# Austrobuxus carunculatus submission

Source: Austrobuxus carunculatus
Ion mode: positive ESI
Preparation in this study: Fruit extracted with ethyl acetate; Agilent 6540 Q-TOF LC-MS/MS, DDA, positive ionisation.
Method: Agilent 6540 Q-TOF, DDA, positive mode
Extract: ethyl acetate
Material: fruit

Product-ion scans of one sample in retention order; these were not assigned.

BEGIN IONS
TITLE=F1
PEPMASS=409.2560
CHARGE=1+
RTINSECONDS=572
97.0246 19
107.0832 30
113.0208 16
174.1346 21
281.1326 12
296.0074 5
321.1664 100
END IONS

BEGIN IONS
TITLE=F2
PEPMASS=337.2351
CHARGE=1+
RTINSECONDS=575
95.0841 100
96.9946 36
146.9879 45
159.0791 74
175.1485 50
190.0225 80
191.1420 35
207.9218 51
219.0471 96
END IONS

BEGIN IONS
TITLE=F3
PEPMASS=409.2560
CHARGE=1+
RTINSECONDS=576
79.0508 7
96.0170 12
97.0260 23
113.0200 7
120.0553 9
139.0347 14
149.1315 16
153.0558 7
156.9955 15
169.0463 47
183.0632 48
195.0114 17
218.2007 9
269.1320 13
281.1362 100
288.1938 14
329.9694 4
END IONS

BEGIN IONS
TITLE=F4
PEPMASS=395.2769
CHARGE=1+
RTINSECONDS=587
114.0897 100
123.0110 77
196.0846 99
201.1620 67
227.0705 66
388.2425 3
END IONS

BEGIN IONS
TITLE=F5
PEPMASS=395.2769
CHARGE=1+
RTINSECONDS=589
86.0242 4
164.9284 17
180.0915 100
180.1329 3
180.7860 37
208.9763 42
333.1746 92
END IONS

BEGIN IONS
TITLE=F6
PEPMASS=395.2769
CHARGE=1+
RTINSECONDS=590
77.0377 100
77.0795 4
113.0200 72
121.1000 6
165.0184 55
177.8021 21
235.0990 15
331.1878 16
363.7447 38
380.0888 6
END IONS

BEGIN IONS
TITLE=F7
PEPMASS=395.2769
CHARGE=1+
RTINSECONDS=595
67.0533 74
95.0488 100
95.0753 4
96.9944 25
97.1004 3
233.0392 71
263.1042 27
271.1226 12
END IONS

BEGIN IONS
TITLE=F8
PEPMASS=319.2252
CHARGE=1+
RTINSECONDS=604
84.9583 22
91.0532 40
93.0699 47
98.9752 100
121.1002 65
170.1074 18
285.8788 5
END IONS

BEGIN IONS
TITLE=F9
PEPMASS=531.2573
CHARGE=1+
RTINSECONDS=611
105.0698 14
133.1002 25
201.0880 32
217.1960 15
225.0201 8
244.1072 5
371.3658 1
387.1416 26
388.9680 4
471.3041 3
499.3376 8
524.1107 1
531.2561 100
END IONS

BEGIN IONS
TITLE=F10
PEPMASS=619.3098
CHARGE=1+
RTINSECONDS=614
164.0436 4
175.0350 15
179.0671 6
215.1766 12
229.1949 4
237.0526 15
333.1927 4
357.1322 25
367.2186 13
375.1417 4
419.1300 92
419.2456 4
477.2852 6
557.3049 8
617.3502 8
619.3095 100
END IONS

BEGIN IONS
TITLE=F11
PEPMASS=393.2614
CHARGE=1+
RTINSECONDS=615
83.0479 100
95.0481 40
95.0853 67
171.1151 32
172.2152 3
187.0741 17
333.1393 30
357.1796 40
393.2658 75
END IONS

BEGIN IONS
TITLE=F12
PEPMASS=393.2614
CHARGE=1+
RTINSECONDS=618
51.9746 11
67.0525 7
84.9599 7
109.0936 2
123.0798 12
179.0355 61
250.0786 11
333.1751 15
393.2598 100
END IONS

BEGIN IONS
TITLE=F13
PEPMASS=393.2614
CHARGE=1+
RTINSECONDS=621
71.0843 59
81.0674 35
93.0715 45
109.0976 52
121.1005 66
149.1312 78
195.0720 20
226.0867 45
238.0955 4
293.1736 36
316.2614 27
319.2247 32
334.1819 10
375.2527 100
END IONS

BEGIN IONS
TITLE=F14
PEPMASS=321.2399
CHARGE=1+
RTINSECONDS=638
111.0793 36
196.0868 18
209.0810 28
223.0971 100
END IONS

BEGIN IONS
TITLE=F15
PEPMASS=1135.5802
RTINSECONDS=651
557.2714 43
558.2741 9
599.2838 5
600.2838 5
601.2975 100
602.3019 11
END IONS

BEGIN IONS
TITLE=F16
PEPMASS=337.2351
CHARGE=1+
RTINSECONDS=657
55.0534 100
67.0534 76
77.0373 12
81.0692 43
107.0862 49
165.8723 28
180.0773 20
181.0529 34
193.0518 7
211.0638 39
299.1703 12
309.1644 5
317.1781 34
335.1875 38
END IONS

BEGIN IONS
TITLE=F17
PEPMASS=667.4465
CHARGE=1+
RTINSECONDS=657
181.0540 7
199.0628 4
211.0641 82
223.0643 5
225.0786 11
242.0560 4
289.1087 5
317.1767 4
323.1864 5
335.1891 100
336.1931 6
479.2918 5
END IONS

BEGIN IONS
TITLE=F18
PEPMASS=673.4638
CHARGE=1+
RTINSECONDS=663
62.9815 73
140.0671 3
144.0167 4
183.1734 4
217.0806 32
229.0807 100
341.2055 46
342.2108 4
359.2161 3
387.1400 11
END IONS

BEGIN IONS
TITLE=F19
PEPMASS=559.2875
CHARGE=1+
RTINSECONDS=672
79.0536 14
171.0786 13
191.0309 6
199.1104 3
205.1420 6
213.0306 4
217.0850 5
249.1465 4
260.1387 2
325.2681 2
336.1871 9
343.1498 5
343.8253 4
386.1295 2
387.1421 44
443.2765 6
559.2883 100
END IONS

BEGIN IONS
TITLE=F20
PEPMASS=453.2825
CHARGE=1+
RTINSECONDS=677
69.0694 4
79.0144 15
93.0704 21
121.1016 33
125.0196 31
133.1032 31
135.0797 51
137.9221 23
138.0285 39
139.0348 100
147.1148 5
155.0314 5
159.1177 35
161.1311 20
177.1210 6
181.0486 69
211.0586 57
225.0719 33
253.1019 8
265.1378 10
343.1784 18
END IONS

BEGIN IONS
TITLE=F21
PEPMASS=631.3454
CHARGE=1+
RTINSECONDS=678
57.0317 14
157.1004 5
220.9347 5
256.1011 16
275.1983 10
307.0784 15
334.2335 5
355.2439 3
377.1202 3
385.1179 8
387.1362 4
387.7431 3
403.1368 25
404.1377 5
421.1456 34
463.2663 6
489.2783 3
501.2794 7
525.3129 9
549.2800 8
603.4789 6
631.3441 100
END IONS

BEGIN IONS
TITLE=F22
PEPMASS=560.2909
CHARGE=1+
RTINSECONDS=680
83.0857 9
159.0818 8
202.2287 2
228.1556 2
269.0112 2
283.0938 2
317.1368 2
326.1411 8
342.1181 3
343.1490 4
344.1081 1
344.1536 9
387.1386 15
388.1444 40
388.2561 2
389.2557 2
406.1518 5
542.9101 1
560.2906 100
END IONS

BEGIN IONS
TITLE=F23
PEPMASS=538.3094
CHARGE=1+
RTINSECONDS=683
57.0695 62
124.0836 42
127.0724 55
131.0864 46
147.0803 100
149.0628 45
165.0557 43
166.0921 41
173.1322 44
174.0981 39
175.1131 46
198.1405 53
204.0696 64
204.1086 83
213.1628 41
214.1292 54
215.1086 64
255.1358 65
279.1178 57
311.1275 43
319.1437 40
320.1549 53
END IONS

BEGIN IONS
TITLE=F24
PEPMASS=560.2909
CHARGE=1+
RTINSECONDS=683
165.0552 38
203.1432 58
203.1758 42
236.1708 18
387.1352 23
388.9680 5
404.2502 7
433.3311 9
494.0960 13
504.3303 26
516.2938 22
560.2897 100
END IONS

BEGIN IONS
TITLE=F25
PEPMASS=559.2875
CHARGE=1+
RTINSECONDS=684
121.0973 7
122.1041 23
175.0061 3
177.0928 6
274.0237 4
277.2121 5
297.1500 13
361.1642 6
370.1958 2
387.1418 54
388.1482 8
393.2630 3
556.0146 2
559.2873 100
END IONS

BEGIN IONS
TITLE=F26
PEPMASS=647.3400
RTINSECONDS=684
68.9977 3
114.0905 5
119.0840 3
143.0805 3
212.0647 3
314.1509 5
317.1840 3
329.7856 2
337.1616 3
355.1141 3
355.2634 3
357.1315 5
373.1270 2
375.1418 8
391.2233 2
419.1305 18
479.1736 3
512.3409 3
585.3441 8
586.3442 3
629.3176 2
647.3412 100
END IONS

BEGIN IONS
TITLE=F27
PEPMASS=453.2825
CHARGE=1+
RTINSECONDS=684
79.0161 22
83.0106 26
131.0843 55
183.1168 5
205.1598 84
207.0920 5
245.0981 5
263.1262 44
277.1572 38
323.1479 100
324.1482 49
325.1741 12
393.2765 41
END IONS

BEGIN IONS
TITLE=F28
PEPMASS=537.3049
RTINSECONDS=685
55.0535 77
57.0679 30
69.0676 90
138.0473 40
142.0787 32
151.1116 46
159.0786 49
175.0717 35
179.0719 26
203.1038 26
230.1260 61
243.0999 25
254.9903 34
261.1137 100
275.1289 47
301.1397 32
305.1360 18
317.1758 20
333.1507 32
347.1488 50
469.3120 65
477.3266 82
END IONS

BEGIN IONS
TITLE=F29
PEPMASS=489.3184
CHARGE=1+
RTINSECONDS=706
71.0842 7
83.0864 18
95.0853 9
97.0265 11
107.8857 5
119.0837 9
121.0287 13
147.0437 8
147.0818 17
163.0766 12
171.0749 4
171.1174 7
173.0958 4
203.1395 11
225.0855 11
231.1380 8
246.1514 4
289.1407 100
319.1848 4
393.0884 4
489.3186 96
END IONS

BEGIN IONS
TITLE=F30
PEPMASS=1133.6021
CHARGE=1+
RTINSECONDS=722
571.2873 94
572.2895 12
585.3034 100
586.3058 11
END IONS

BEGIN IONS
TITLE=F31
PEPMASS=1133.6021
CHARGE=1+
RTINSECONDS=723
571.2869 100
572.2911 11
585.3032 100
586.3062 10
END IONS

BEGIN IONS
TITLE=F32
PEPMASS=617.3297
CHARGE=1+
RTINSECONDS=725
85.1001 4
107.0849 4
147.0811 4
176.1138 5
181.1203 8
193.1208 3
215.1045 16
253.1161 3
289.1793 3
323.1208 5
341.1367 7
343.1455 3
347.2199 3
355.1501 14
363.2165 5
367.1158 6
373.1624 21
399.1371 14
417.1508 48
541.3141 9
555.3270 12
617.3283 100
END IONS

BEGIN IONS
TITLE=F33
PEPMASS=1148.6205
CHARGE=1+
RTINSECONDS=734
585.3025 100
586.3057 89
587.3179 24
END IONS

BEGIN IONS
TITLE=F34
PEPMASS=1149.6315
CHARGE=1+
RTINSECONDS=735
585.3025 70
586.3064 13
587.3179 100
588.3221 11
END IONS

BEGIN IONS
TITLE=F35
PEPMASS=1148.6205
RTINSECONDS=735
585.3034 100
586.3064 46
587.3184 85
865.9683 5
866.4724 5
866.9749 4
END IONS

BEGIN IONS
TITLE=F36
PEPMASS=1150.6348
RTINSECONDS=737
585.3030 14
586.3064 15
587.3179 100
588.3216 24
END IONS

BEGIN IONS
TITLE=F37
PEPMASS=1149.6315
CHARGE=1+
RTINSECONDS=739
585.3019 60
586.3066 19
587.3181 100
588.3200 10
END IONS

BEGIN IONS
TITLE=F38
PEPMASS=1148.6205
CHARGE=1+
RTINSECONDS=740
585.3034 94
586.3062 100
587.3152 13
END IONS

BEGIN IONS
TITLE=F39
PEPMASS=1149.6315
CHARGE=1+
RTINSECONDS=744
585.3035 14
586.3068 6
587.3183 100
588.3226 11
END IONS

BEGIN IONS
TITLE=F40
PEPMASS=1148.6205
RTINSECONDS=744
585.3032 42
586.3061 26
587.3186 100
865.9709 3
866.4736 18
866.9763 23
867.4775 11
END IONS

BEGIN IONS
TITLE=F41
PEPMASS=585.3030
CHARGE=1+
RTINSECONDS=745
71.0368 10
109.1013 4
117.0685 13
164.0826 9
165.0793 6
198.0975 4
245.1180 4
247.1289 9
259.1339 7
260.2032 5
317.0676 11
320.1408 5
341.1338 15
349.1573 12
385.1271 27
386.1248 6
403.1292 4
465.2787 9
497.2897 10
541.3150 5
549.3536 6
585.3048 100
END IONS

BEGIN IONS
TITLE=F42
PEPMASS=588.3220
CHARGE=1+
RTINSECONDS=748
67.0544 3
86.0949 3
95.0844 2
111.1169 6
179.1781 4
191.1903 1
211.1494 1
220.9336 2
235.0888 1
238.0986 2
341.2472 3
343.1490 1
375.0694 4
387.1414 25
388.1444 28
405.1464 2
443.2117 3
479.1008 1
500.3738 1
547.3362 2
570.3114 2
588.3238 100
END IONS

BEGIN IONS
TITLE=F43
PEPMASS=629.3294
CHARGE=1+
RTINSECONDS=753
185.0573 1
283.0984 1
301.1068 5
317.1403 2
329.1373 2
339.1227 7
351.2161 3
357.1335 34
383.1128 6
401.1234 8
419.1347 2
505.3361 1
567.3333 20
568.3367 2
583.3273 7
611.3228 32
629.3337 100
END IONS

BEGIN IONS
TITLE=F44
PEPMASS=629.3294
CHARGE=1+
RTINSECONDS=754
141.0172 1
191.0329 1
295.1301 1
301.1082 4
312.0818 1
317.1420 2
319.2248 1
329.1375 4
339.1217 7
351.2194 2
353.2336 2
357.1334 30
373.1263 3
383.1136 5
401.1222 7
419.1360 2
567.3332 22
583.3285 8
585.3454 2
611.3231 34
612.3246 2
629.3352 100
END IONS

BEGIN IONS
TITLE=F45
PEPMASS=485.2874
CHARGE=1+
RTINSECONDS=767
85.0992 5
113.0974 26
171.1136 11
171.9374 6
233.1906 8
295.1930 34
313.9245 7
335.3272 6
352.8088 4
373.1033 5
485.2857 100
END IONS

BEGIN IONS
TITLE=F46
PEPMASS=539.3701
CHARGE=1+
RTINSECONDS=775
57.0713 14
101.0579 4
138.0625 2
294.1140 1
447.3206 2
539.3710 100
END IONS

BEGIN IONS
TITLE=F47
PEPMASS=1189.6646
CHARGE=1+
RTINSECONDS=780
599.3188 91
600.3229 10
613.3346 100
614.3383 12
END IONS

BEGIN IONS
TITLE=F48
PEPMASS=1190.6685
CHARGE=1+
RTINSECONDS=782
599.3192 81
600.3224 80
601.3245 7
613.3347 90
614.3382 100
615.3401 8
END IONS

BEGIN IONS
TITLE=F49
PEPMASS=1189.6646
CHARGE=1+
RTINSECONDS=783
599.3192 90
600.3219 14
613.3350 100
614.3381 11
END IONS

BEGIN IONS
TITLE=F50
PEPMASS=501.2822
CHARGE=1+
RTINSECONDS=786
53.0380 18
53.0611 1
53.0736 1
95.0096 8
99.0782 15
171.1176 11
260.0972 8
301.1413 18
335.6964 1
367.0822 2
467.3322 2
499.1669 2
501.2821 100
END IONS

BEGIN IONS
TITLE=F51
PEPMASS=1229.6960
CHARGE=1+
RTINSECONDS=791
613.3344 32
614.3378 6
639.3504 100
640.3538 14
END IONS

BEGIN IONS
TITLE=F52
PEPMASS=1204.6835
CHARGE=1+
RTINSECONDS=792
613.3349 88
613.4064 6
614.3379 100
614.4096 6
615.3477 13
END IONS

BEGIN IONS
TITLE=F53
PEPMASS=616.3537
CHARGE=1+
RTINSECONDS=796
81.0705 1
149.0554 1
231.1391 1
343.1537 3
344.1236 1
344.1546 6
370.1319 1
374.1161 1
387.1421 11
388.1445 19
389.1470 1
616.3541 100
END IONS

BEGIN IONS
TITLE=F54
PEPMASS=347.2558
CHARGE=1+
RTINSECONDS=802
91.0531 78
95.0485 89
95.0751 3
107.0475 80
131.0850 63
133.0622 20
160.0518 59
169.1000 100
191.0824 28
193.0974 14
197.1249 33
213.1286 40
258.2717 6
END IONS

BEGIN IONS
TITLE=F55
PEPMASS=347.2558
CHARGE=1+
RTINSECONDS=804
69.0703 37
173.0966 25
222.9976 35
274.3001 100
320.2400 6
330.2029 23
END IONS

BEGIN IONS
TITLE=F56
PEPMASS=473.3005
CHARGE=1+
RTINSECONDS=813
81.0346 13
107.0472 12
109.1011 3
111.0403 11
132.0892 4
135.1163 6
205.1598 9
221.0183 100
221.0472 6
273.1505 4
473.2968 33
END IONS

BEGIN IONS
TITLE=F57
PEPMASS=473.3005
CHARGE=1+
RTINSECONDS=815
57.0343 10
95.0852 12
153.1255 6
221.0181 100
317.2036 4
END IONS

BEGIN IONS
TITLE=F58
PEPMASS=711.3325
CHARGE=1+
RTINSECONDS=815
90.9766 3
329.1699 4
353.1358 4
371.1468 14
581.3447 13
625.3341 11
643.3458 100
644.3491 10
END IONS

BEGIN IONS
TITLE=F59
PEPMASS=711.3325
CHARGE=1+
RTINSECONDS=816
327.1912 4
329.1702 8
371.1468 14
581.3450 11
625.3348 10
643.3458 100
644.3484 10
END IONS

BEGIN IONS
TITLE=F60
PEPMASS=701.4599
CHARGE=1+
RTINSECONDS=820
138.0249 18
165.0526 28
211.0551 28
335.1501 27
337.1627 20
337.1993 18
349.1612 19
445.2601 18
463.2665 20
487.2679 31
503.2703 18
515.2931 20
525.3120 23
527.2949 35
543.3628 21
555.3294 22
567.3301 36
573.3358 26
613.3716 100
615.3892 26
655.4175 43
701.4620 82
END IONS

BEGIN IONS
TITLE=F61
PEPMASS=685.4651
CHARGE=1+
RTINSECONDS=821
198.0519 4
351.2124 4
389.2296 6
445.2526 4
448.2761 4
487.2997 4
545.3420 4
557.3097 5
557.3416 11
559.3618 7
561.3735 4
572.3647 4
573.3777 5
587.3907 4
597.3761 8
599.3953 6
611.4247 4
615.4191 3
639.4242 12
640.4252 4
668.4552 3
685.4647 100
END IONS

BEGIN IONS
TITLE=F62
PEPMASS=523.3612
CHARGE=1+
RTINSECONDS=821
69.0695 53
97.0965 21
123.1156 100
125.0951 63
155.1277 26
211.0940 57
245.1398 53
267.1698 17
333.1117 22
516.9096 20
END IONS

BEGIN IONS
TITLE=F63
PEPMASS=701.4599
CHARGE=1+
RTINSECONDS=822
121.0636 37
133.1031 28
192.0413 34
253.1025 31
263.1602 41
309.1523 31
311.1478 27
335.2239 27
408.2417 31
435.2359 35
445.2585 39
447.2345 57
463.2674 58
487.2648 77
527.2968 71
539.3660 32
543.3260 37
555.3287 43
571.3300 59
573.3395 49
613.3680 69
701.4601 100
END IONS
